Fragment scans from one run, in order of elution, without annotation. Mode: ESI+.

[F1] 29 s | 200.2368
116.145 12
141.116 20
190.964 1
200.241 100

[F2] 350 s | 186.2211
94.621 4
99.624 4
102.129 19
122.679 4
169.093 4
186.222 100

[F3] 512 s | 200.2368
87.922 4
114.078 4
116.145 21
200.240 100

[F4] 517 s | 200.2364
116.145 14
146.227 3
200.240 100

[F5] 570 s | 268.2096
76.428 18
87.694 28
160.450 22
169.729 22
186.224 100
226.809 21

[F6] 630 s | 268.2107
79.754 17
82.649 15
89.061 26
186.224 100
187.228 19
205.715 16

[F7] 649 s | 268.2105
77.255 22
90.134 26
103.076 31
173.722 25
175.853 30
186.224 100
206.493 26
254.422 33

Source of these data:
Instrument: Q Exactive
Study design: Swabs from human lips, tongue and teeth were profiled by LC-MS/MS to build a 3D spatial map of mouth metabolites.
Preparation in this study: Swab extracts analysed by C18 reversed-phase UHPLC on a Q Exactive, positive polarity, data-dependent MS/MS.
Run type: standard
Method: C18 RP-UHPLC, Q Exactive, positive mode
Study: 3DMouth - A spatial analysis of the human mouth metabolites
